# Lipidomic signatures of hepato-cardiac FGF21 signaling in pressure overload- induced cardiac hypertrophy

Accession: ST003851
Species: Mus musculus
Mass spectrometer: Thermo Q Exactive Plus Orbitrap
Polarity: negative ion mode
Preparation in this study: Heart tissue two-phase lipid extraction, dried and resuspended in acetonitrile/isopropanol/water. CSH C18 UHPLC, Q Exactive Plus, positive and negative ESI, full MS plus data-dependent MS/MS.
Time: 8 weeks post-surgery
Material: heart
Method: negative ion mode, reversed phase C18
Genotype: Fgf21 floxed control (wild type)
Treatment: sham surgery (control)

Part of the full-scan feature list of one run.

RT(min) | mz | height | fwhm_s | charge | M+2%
12.63 | 859.5884 | 4.8e5 | 18 | - | -
12.63 | 333.8567 | 3.7e5 | 118 | - | -
12.63 | 902.5023 | 2.4e5 | 12 | 1 | 27
12.63 | 843.5934 | 2.1e5 | 17 | 1 | -
12.63 | 762.6009 | 1.7e5 | 17 | 1 | -
12.63 | 473.2829 | 1.6e5 | 12 | - | -
12.63 | 725.6423 | 1.1e5 | 12 | 1 | -
12.63 | 353.0245 | 7.9e4 | 17 | - | -
12.63 | 1141.8442 | 7.6e4 | 14 | 1 | -
12.64 | 951.5061 | 3.3e5 | 13 | 1 | -
12.64 | 746.6159 | 1.1e5 | 13 | - | -
12.64 | 871.5674 | 7.0e4 | 13 | - | -
12.64 | 591.0278 | 6.1e4 | 19 | - | -
12.65 | 178.8577 | 1.8e5 | 13 | - | -
12.65 | 211.8493 | 6.3e4 | 25 | - | -
12.65 | 230.9882 | 6.1e4 | 20 | - | -
12.66 | 860.5912 | 2.9e5 | 17 | - | -
12.66 | 839.6195 | 1.2e5 | 17 | 1 | -
12.66 | 565.0490 | 8.3e4 | 17 | - | -
12.66 | 293.1797 | 7.3e4 | 39 | - | -
12.66 | 212.9972 | 6.9e4 | 6 | - | -
12.69 | 421.0123 | 6.3e4 | 11 | - | -
12.74 | 338.8581 | 2.4e5 | 59 | - | -
12.76 | 161.8929 | 3.6e5 | 61 | - | -
12.76 | 172.8886 | 8.5e4 | 116 | - | -
12.76 | 243.8153 | 6.7e4 | 55 | - | -
12.82 | 220.8769 | 2.3e5 | 205 | - | -
12.82 | 624.5578 | 1.5e5 | 12 | 1 | -
12.82 | 178.8577 | 1.5e5 | 7 | - | -
12.84 | 193.9258 | 1.0e5 | 212 | - | -
12.87 | 178.9767 | 6.2e4 | 27 | - | -
12.89 | 242.8234 | 4.3e5 | 116 | - | -
12.92 | 218.8773 | 1.3e5 | 6 | - | -
12.92 | 246.8945 | 8.4e4 | 6 | - | -
12.96 | 341.8847 | 1.7e5 | 22 | - | -
12.96 | 366.8074 | 6.7e4 | 14 | - | -
12.97 | 207.8778 | 2.3e5 | 62 | - | -
12.97 | 197.8514 | 1.5e5 | 20 | - | -
12.97 | 195.8544 | 1.4e5 | 20 | - | -
12.97 | 201.8791 | 1.3e5 | 25 | - | -
